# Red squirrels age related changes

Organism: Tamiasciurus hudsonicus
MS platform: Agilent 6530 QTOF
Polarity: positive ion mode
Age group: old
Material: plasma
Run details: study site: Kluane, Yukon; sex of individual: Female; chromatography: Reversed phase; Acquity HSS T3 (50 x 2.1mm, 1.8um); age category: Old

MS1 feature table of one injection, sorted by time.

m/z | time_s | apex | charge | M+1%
417.751 | 1341 | 1.3e4 | 2 | 55
301.216 | 1341 | 8.9e3 | 1 | 27
775.984 | 1341 | 5.3e3 | 1 | 49
528.824 | 1341 | 5.2e3 | 1 | 38
975.640 | 1341 | 4.7e3 | - | -
173.133 | 1341 | 4.3e3 | - | -
468.350 | 1341 | 4.3e3 | - | -
537.308 | 1341 | 3.8e3 | - | -
480.309 | 1341 | 1.4e4 | 1 | 28
787.416 | 1341 | 1.4e4 | - | -
580.353 | 1341 | 1.1e4 | 1 | 32
701.383 | 1341 | 1.0e4 | - | -
540.320 | 1341 | 8.8e3 | 2 | 58
439.190 | 1341 | 7.1e3 | 1 | 27
738.436 | 1341 | 6.3e3 | 1 | 54
255.212 | 1341 | 5.6e3 | - | -
634.374 | 1341 | 4.8e3 | 1 | 46
528.817 | 1341 | 4.3e3 | 1 | 45
297.239 | 1341 | 4.0e3 | - | -
787.982 | 1341 | 3.4e3 | 1 | 70
375.250 | 1341 | 3.1e3 | - | -
551.334 | 1341 | 2.9e3 | - | -
874.574 | 1342 | 9.2e3 | - | -
831.446 | 1342 | 8.9e3 | - | -
858.580 | 1342 | 8.8e3 | - | -
702.399 | 1342 | 5.8e3 | 1 | 48
816.547 | 1342 | 5.1e3 | - | -
782.456 | 1342 | 4.8e3 | - | -
688.421 | 1342 | 3.9e3 | - | -
549.344 | 1342 | 3.7e3 | - | -
476.279 | 1342 | 3.4e3 | - | -
292.655 | 1342 | 1.1e4 | 2 | 32
784.441 | 1342 | 7.6e3 | - | -
504.315 | 1342 | 7.1e3 | - | -
564.330 | 1342 | 6.8e3 | 2 | 59
726.424 | 1342 | 4.7e3 | - | -
896.538 | 1342 | 3.6e3 | - | -
299.256 | 1342 | 3.5e3 | - | -
870.534 | 1342 | 3.5e3 | - | -
802.459 | 1342 | 3.5e3 | - | -
301.640 | 1342 | 3.5e3 | - | -
624.375 | 1342 | 3.0e3 | - | -
316.665 | 1343 | 1.4e4 | 2 | 36
341.266 | 1343 | 1.1e4 | 1 | 25
141.959 | 1343 | 8.2e3 | - | -
285.222 | 1343 | 6.8e3 | - | -
325.652 | 1343 | 6.7e3 | - | -
505.313 | 1343 | 4.9e3 | - | -
299.258 | 1343 | 4.2e3 | - | -
736.437 | 1343 | 3.9e3 | - | -
786.461 | 1343 | 3.6e3 | - | -
332.679 | 1343 | 3.4e3 | - | -
326.650 | 1343 | 3.2e3 | - | -
462.299 | 1343 | 3.1e3 | - | -
698.401 | 1343 | 1.6e4 | - | -
304.654 | 1343 | 8.7e3 | - | -
309.240 | 1343 | 8.2e3 | - | -
750.448 | 1343 | 7.7e3 | 1 | 47
331.226 | 1343 | 7.7e3 | - | -
760.439 | 1343 | 7.6e3 | 1 | 52
804.468 | 1343 | 7.5e3 | - | -
884.535 | 1343 | 5.6e3 | 1 | 56
798.451 | 1343 | 4.5e3 | 1 | 62
351.251 | 1343 | 4.4e3 | - | -
844.532 | 1343 | 4.2e3 | 1 | 65
864.516 | 1343 | 3.7e3 | - | -
167.011 | 1343 | 3.7e3 | - | -
728.420 | 1343 | 3.4e3 | - | -
886.548 | 1343 | 3.0e3 | - | -
84.960 | 1344 | 2.0e4 | - | -
385.292 | 1344 | 2.0e4 | 1 | 20
740.412 | 1344 | 1.7e4 | 1 | 41
834.582 | 1344 | 1.4e4 | 1 | 50
335.255 | 1344 | 1.0e4 | - | -
690.404 | 1344 | 9.3e3 | 1 | 38
371.293 | 1344 | 8.7e3 | - | -
714.410 | 1344 | 7.9e3 | 1 | 45
706.422 | 1344 | 7.6e3 | 1 | 52
269.236 | 1344 | 6.9e3 | - | -
684.402 | 1344 | 6.8e3 | - | -
622.374 | 1344 | 6.7e3 | 1 | 45
772.438 | 1344 | 6.7e3 | 1 | 47
742.425 | 1344 | 6.5e3 | - | -
868.530 | 1344 | 6.4e3 | - | -
730.429 | 1344 | 6.0e3 | 1 | 55
660.404 | 1344 | 6.0e3 | 1 | 45
702.412 | 1344 | 5.6e3 | 1 | 51
355.233 | 1344 | 5.3e3 | - | -
748.438 | 1344 | 5.0e3 | 1 | 53
668.409 | 1344 | 4.5e3 | 1 | 46
866.514 | 1344 | 4.2e3 | - | -
852.529 | 1344 | 4.2e3 | - | -
774.454 | 1344 | 3.9e3 | - | -
644.374 | 1344 | 3.7e3 | - | -
305.243 | 1344 | 3.5e3 | - | -
675.404 | 1344 | 3.3e3 | - | -
487.346 | 1344 | 3.0e3 | - | -
424.360 | 1344 | 3.0e3 | - | -
528.321 | 1344 | 2.0e4 | - | -
529.344 | 1344 | 1.9e4 | 1 | 38
682.427 | 1344 | 1.8e4 | 1 | 42
818.587 | 1344 | 1.6e4 | 1 | 54
658.371 | 1344 | 1.5e4 | 1 | 39
692.412 | 1344 | 1.4e4 | - | -
506.358 | 1344 | 1.3e4 | - | -
329.246 | 1344 | 1.1e4 | 1 | 25
338.165 | 1344 | 5.9e3 | - | -
693.438 | 1344 | 5.8e3 | - | -
663.413 | 1344 | 5.5e3 | - | -
754.432 | 1344 | 4.8e3 | 1 | 43
472.349 | 1344 | 4.6e3 | - | -
820.567 | 1344 | 3.3e3 | - | -
565.339 | 1344 | 3.2e3 | - | -
473.345 | 1345 | 1.7e4 | 1 | 26
289.251 | 1345 | 6.6e3 | - | -
535.339 | 1345 | 3.0e3 | - | -
288.641 | 1345 | 9.5e3 | - | -
560.313 | 1345 | 5.0e3 | - | -
533.836 | 1345 | 4.2e3 | - | -
553.325 | 1345 | 3.2e3 | - | -
272.665 | 1345 | 3.0e3 | - | -
517.371 | 1346 | 1.3e4 | - | -
549.315 | 1346 | 1.1e4 | 2 | 53
548.815 | 1346 | 5.0e3 | - | -
810.986 | 1346 | 1.4e4 | 2 | 97
805.006 | 1346 | 1.3e4 | 2 | 86
809.985 | 1346 | 5.5e3 | 2 | 87
625.449 | 1346 | 3.5e3 | - | -
803.998 | 1346 | 3.4e3 | - | -
561.394 | 1347 | 1.1e4 | 1 | 39
504.338 | 1347 | 4.9e3 | - | -
617.279 | 1347 | 3.4e3 | - | -
556.437 | 1347 | 3.0e3 | - | -
290.639 | 1347 | 1.3e4 | 2 | 30
605.423 | 1347 | 7.8e3 | - | -
842.584 | 1347 | 7.3e3 | 1 | 49
649.445 | 1347 | 6.4e3 | - | -
288.142 | 1347 | 4.2e3 | - | -
780.977 | 1347 | 3.5e3 | - | -
650.429 | 1347 | 3.4e3 | - | -
354.409 | 1348 | 2.0e4 | 1 | 28
502.291 | 1348 | 1.6e4 | - | -
520.812 | 1348 | 4.4e3 | - | -
606.353 | 1348 | 7.5e3 | 1 | 46
612.332 | 1348 | 4.1e3 | - | -
536.364 | 1348 | 3.7e3 | - | -
737.486 | 1348 | 3.6e3 | - | -
513.355 | 1349 | 1.2e4 | 1 | 40
638.402 | 1349 | 8.4e3 | 1 | 41
329.674 | 1349 | 5.6e3 | 2 | 53
455.348 | 1349 | 5.4e3 | - | -
602.306 | 1349 | 3.4e3 | - | -
267.647 | 1349 | 3.3e3 | - | -
84.960 | 1349 | 1.8e4 | - | -
644.390 | 1349 | 1.4e4 | 1 | 40
744.443 | 1349 | 1.3e4 | - | -
752.463 | 1349 | 7.9e3 | 1 | 49
660.393 | 1349 | 6.8e3 | - | -
610.374 | 1349 | 5.5e3 | - | -
824.495 | 1349 | 3.9e3 | - | -
116.986 | 1349 | 3.7e3 | - | -
747.458 | 1349 | 3.3e3 | - | -
628.359 | 1349 | 3.1e3 | - | -
518.323 | 1350 | 1.7e4 | 1 | 32
848.514 | 1350 | 1.5e4 | 1 | 52
702.421 | 1350 | 9.9e3 | 1 | 43
826.516 | 1350 | 9.8e3 | 1 | 52
766.439 | 1350 | 9.8e3 | 1 | 50
357.240 | 1350 | 9.3e3 | - | -
830.503 | 1350 | 9.0e3 | - | -
499.375 | 1350 | 5.7e3 | - | -
664.417 | 1350 | 5.6e3 | 1 | 50
798.464 | 1350 | 5.2e3 | - | -
335.256 | 1350 | 4.9e3 | - | -
351.251 | 1350 | 4.8e3 | - | -
810.475 | 1350 | 4.6e3 | - | -
305.244 | 1350 | 4.4e3 | - | -
756.439 | 1350 | 4.2e3 | 1 | 53
324.164 | 1350 | 3.7e3 | - | -
717.424 | 1350 | 3.4e3 | - | -
681.431 | 1350 | 3.3e3 | - | -
329.246 | 1350 | 2.0e4 | - | -
642.375 | 1350 | 1.6e4 | 1 | 47
652.419 | 1350 | 1.6e4 | 1 | 44
708.444 | 1350 | 1.5e4 | 1 | 42
308.192 | 1350 | 1.2e4 | - | -
369.187 | 1350 | 1.1e4 | 1 | 31
267.164 | 1350 | 1.1e4 | - | -
632.386 | 1350 | 9.6e3 | 1 | 48
696.424 | 1350 | 9.2e3 | 1 | 45
774.459 | 1350 | 8.6e3 | - | -
326.164 | 1350 | 8.5e3 | - | -
806.484 | 1350 | 8.1e3 | 1 | 48
742.429 | 1350 | 7.1e3 | 1 | 53
776.470 | 1350 | 6.6e3 | 1 | 52
289.252 | 1350 | 6.1e3 | - | -
654.384 | 1350 | 5.7e3 | 1 | 52
700.412 | 1350 | 5.0e3 | - | -
469.318 | 1350 | 4.9e3 | - | -
626.393 | 1350 | 3.8e3 | - | -
328.160 | 1350 | 3.4e3 | - | -
639.407 | 1350 | 3.2e3 | - | -
712.434 | 1351 | 1.2e4 | 1 | 45
535.333 | 1351 | 8.4e3 | 2 | 49
438.300 | 1351 | 7.8e3 | - | -
307.228 | 1351 | 6.1e3 | - | -
740.438 | 1351 | 4.9e3 | 1 | 58
719.439 | 1351 | 4.5e3 | - | -
843.493 | 1351 | 3.8e3 | - | -
388.758 | 1351 | 3.7e3 | - | -
463.333 | 1351 | 3.6e3 | - | -
600.337 | 1351 | 3.6e3 | - | -
369.351 | 1351 | 3.5e3 | - | -
727.438 | 1351 | 8.5e3 | - | -
401.268 | 1351 | 4.9e3 | - | -
618.370 | 1351 | 3.1e3 | - | -
529.330 | 1352 | 1.2e4 | 2 | 56
283.641 | 1352 | 9.2e3 | - | -
337.271 | 1352 | 7.0e3 | - | -
197.119 | 1352 | 6.6e3 | - | -
263.236 | 1352 | 6.4e3 | - | -
304.155 | 1352 | 5.7e3 | - | -
372.311 | 1352 | 5.5e3 | - | -
784.472 | 1352 | 4.7e3 | - | -
555.361 | 1352 | 4.4e3 | - | -
282.644 | 1352 | 3.2e3 | - | -
793.472 | 1352 | 3.2e3 | - | -
305.153 | 1352 | 3.1e3 | - | -
647.398 | 1352 | 1.6e4 | - | -
468.309 | 1352 | 7.8e3 | - | -
256.263 | 1353 | 1.4e4 | - | -
99.969 | 1353 | 9.9e3 | - | -
140.995 | 1353 | 8.7e3 | - | -
101.965 | 1353 | 4.6e3 | - | -
399.310 | 1353 | 4.0e3 | - | -
836.501 | 1353 | 3.2e3 | - | -
934.539 | 1353 | 3.2e3 | - | -
608.391 | 1353 | 1.8e4 | 1 | 39
662.405 | 1353 | 1.6e4 | - | -
658.405 | 1353 | 1.5e4 | 1 | 45
531.383 | 1353 | 7.3e3 | - | -
443.333 | 1353 | 6.6e3 | - | -
724.431 | 1353 | 5.5e3 | 1 | 58
260.657 | 1353 | 5.1e3 | - | -
142.990 | 1353 | 3.6e3 | - | -
630.375 | 1353 | 3.2e3 | - | -
349.267 | 1353 | 3.2e3 | - | -
293.663 | 1354 | 1.3e4 | 2 | 30
145.954 | 1354 | 1.2e4 | - | -
311.258 | 1354 | 1.1e4 | 1 | 25
677.452 | 1354 | 1.0e4 | - | -
866.525 | 1354 | 9.3e3 | 1 | 47
702.435 | 1354 | 8.5e3 | - | -
654.430 | 1354 | 8.0e3 | 1 | 48
487.358 | 1354 | 7.4e3 | 1 | 33
707.472 | 1354 | 6.6e3 | - | -
334.242 | 1354 | 6.5e3 | - | -
351.254 | 1354 | 5.9e3 | - | -
822.507 | 1354 | 5.6e3 | 1 | 51
778.464 | 1354 | 5.2e3 | 1 | 56
302.650 | 1354 | 3.7e3 | 2 | 44
415.280 | 1354 | 3.6e3 | - | -
734.448 | 1354 | 1.7e4 | 1 | 40
844.522 | 1354 | 1.5e4 | 1 | 50
648.417 | 1354 | 1.2e4 | 1 | 37
788.470 | 1354 | 1.0e4 | 1 | 51
686.424 | 1354 | 8.7e3 | 1 | 48
757.429 | 1354 | 8.5e3 | - | -
738.440 | 1354 | 8.3e3 | 1 | 43
786.462 | 1354 | 8.0e3 | 1 | 53
756.443 | 1354 | 7.9e3 | - | -
883.524 | 1354 | 7.4e3 | - | -
619.433 | 1354 | 7.0e3 | - | -
780.452 | 1354 | 6.4e3 | 1 | 61
745.445 | 1354 | 6.2e3 | - | -
916.527 | 1354 | 5.8e3 | 1 | 52
896.545 | 1354 | 5.1e3 | 1 | 50
796.473 | 1354 | 4.6e3 | 1 | 53
879.731 | 1354 | 4.1e3 | - | -
899.520 | 1354 | 4.0e3 | - | -
618.373 | 1354 | 3.2e3 | - | -
458.750 | 1354 | 3.2e3 | - | -
768.445 | 1355 | 1.8e4 | 1 | 42
335.152 | 1355 | 1.7e4 | 1 | 22
804.469 | 1355 | 1.6e4 | 1 | 49
772.469 | 1355 | 1.6e4 | 1 | 47
790.481 | 1355 | 1.5e4 | 1 | 44
732.443 | 1355 | 1.4e4 | 1 | 46
317.180 | 1355 | 1.4e4 | - | -
678.438 | 1355 | 1.3e4 | - | -
758.451 | 1355 | 1.3e4 | 1 | 46
722.453 | 1355 | 1.2e4 | 1 | 46
794.467 | 1355 | 1.1e4 | - | -
852.531 | 1355 | 1.1e4 | 1 | 49
812.473 | 1355 | 9.7e3 | - | -
764.459 | 1355 | 9.3e3 | 1 | 48
580.395 | 1355 | 8.3e3 | - | -
710.426 | 1355 | 7.5e3 | 1 | 45
575.412 | 1355 | 7.4e3 | - | -
818.482 | 1355 | 7.1e3 | 1 | 51
634.404 | 1355 | 6.9e3 | 1 | 47
726.431 | 1355 | 6.7e3 | - | -
814.474 | 1355 | 5.0e3 | 1 | 48
800.465 | 1355 | 4.4e3 | 1 | 64
367.698 | 1355 | 4.2e3 | 2 | 51
775.462 | 1355 | 3.9e3 | - | -
942.539 | 1355 | 3.7e3 | 1 | 61
159.092 | 1355 | 3.6e3 | - | -
458.745 | 1355 | 3.4e3 | - | -
913.545 | 1355 | 3.1e3 | - | -
860.525 | 1355 | 1.6e4 | 1 | 51
760.462 | 1355 | 1.2e4 | 1 | 43
751.473 | 1355 | 9.9e3 | - | -
782.462 | 1355 | 7.6e3 | 1 | 52
910.538 | 1355 | 7.2e3 | 1 | 64
261.220 | 1355 | 5.8e3 | - | -
802.475 | 1355 | 5.0e3 | - | -
840.515 | 1355 | 3.3e3 | - | -
839.551 | 1355 | 3.0e3 | - | -
855.551 | 1356 | 1.1e4 | 1 | 68
420.775 | 1356 | 8.8e3 | 2 | 48
435.759 | 1356 | 3.7e3 | 2 | 52
507.355 | 1356 | 3.6e3 | - | -
859.521 | 1356 | 3.1e3 | - | -
464.313 | 1356 | 1.0e4 | - | -
290.649 | 1356 | 8.7e3 | - | -
291.648 | 1356 | 4.0e3 | - | -
289.649 | 1356 | 3.8e3 | - | -
805.017 | 1356 | 3.7e3 | - | -
240.099 | 1356 | 3.5e3 | - | -
543.342 | 1357 | 1.5e4 | 2 | 58
552.331 | 1357 | 6.2e3 | - | -
623.399 | 1357 | 3.2e3 | - | -
184.074 | 1357 | 3.1e3 | - | -
536.370 | 1357 | 2.1e4 | 1 | 32
482.331 | 1357 | 1.6e4 | - | -
762.456 | 1357 | 1.3e4 | 1 | 41
657.398 | 1357 | 1.1e4 | - | -
408.774 | 1357 | 8.6e3 | 2 | 54
558.352 | 1357 | 7.7e3 | 1 | 38
816.499 | 1357 | 6.1e3 | - | -
834.548 | 1357 | 5.6e3 | - | -
504.317 | 1357 | 4.5e3 | - | -
313.272 | 1357 | 4.3e3 | - | -
628.376 | 1357 | 3.4e3 | - | -
614.351 | 1357 | 3.3e3 | - | -
282.661 | 1357 | 3.1e3 | - | -
878.538 | 1358 | 2.1e4 | 1 | 50
715.407 | 1358 | 2.1e4 | - | -
352.179 | 1358 | 1.9e4 | 1 | 24
335.255 | 1358 | 1.3e4 | 1 | 26
850.523 | 1358 | 1.3e4 | 1 | 49
293.180 | 1358 | 1.2e4 | 1 | 20
337.270 | 1358 | 7.9e3 | - | -
351.241 | 1358 | 4.9e3 | - | -
749.462 | 1358 | 4.8e3 | - | -
620.387 | 1358 | 4.8e3 | - | -
399.311 | 1358 | 4.4e3 | - | -
334.208 | 1358 | 4.4e3 | - | -
297.278 | 1358 | 4.0e3 | - | -
836.521 | 1358 | 3.7e3 | 1 | 60
475.330 | 1358 | 3.6e3 | - | -
313.152 | 1358 | 3.2e3 | - | -
611.381 | 1358 | 2.9e3 | - | -
900.522 | 1358 | 1.6e4 | 1 | 53
701.419 | 1358 | 1.5e4 | - | -
882.517 | 1358 | 1.2e4 | - | -
686.412 | 1358 | 1.2e4 | 1 | 43
702.426 | 1358 | 1.1e4 | 1 | 37
902.534 | 1358 | 1.0e4 | 1 | 51
415.320 | 1358 | 9.7e3 | - | -
892.532 | 1358 | 9.2e3 | 1 | 58
924.531 | 1358 | 5.3e3 | 1 | 60
255.231 | 1358 | 4.9e3 | - | -
478.328 | 1358 | 4.7e3 | - | -
360.706 | 1358 | 4.6e3 | - | -
724.442 | 1358 | 4.6e3 | - | -
723.449 | 1358 | 4.4e3 | - | -
818.495 | 1358 | 3.9e3 | - | -
358.693 | 1358 | 3.7e3 | - | -
843.510 | 1358 | 3.3e3 | - | -
884.526 | 1359 | 1.6e4 | 1 | 50
720.442 | 1359 | 1.6e4 | 1 | 49
692.436 | 1359 | 1.5e4 | 1 | 42
774.455 | 1359 | 1.1e4 | 1 | 44
714.429 | 1359 | 1.1e4 | - | -
776.465 | 1359 | 7.4e3 | 1 | 50
784.463 | 1359 | 6.2e3 | 1 | 54
800.470 | 1359 | 5.0e3 | - | -
814.497 | 1359 | 4.7e3 | - | -
820.506 | 1359 | 4.5e3 | - | -
753.445 | 1359 | 3.9e3 | - | -
944.547 | 1359 | 3.1e3 | 1 | 67
274.216 | 1359 | 2.1e4 | 1 | 20
870.542 | 1359 | 1.9e4 | 1 | 50
868.529 | 1359 | 1.7e4 | 1 | 50
862.540 | 1359 | 1.6e4 | 1 | 50
606.411 | 1359 | 1.5e4 | 1 | 35
282.278 | 1359 | 1.4e4 | 1 | 27
828.527 | 1359 | 1.3e4 | 1 | 54
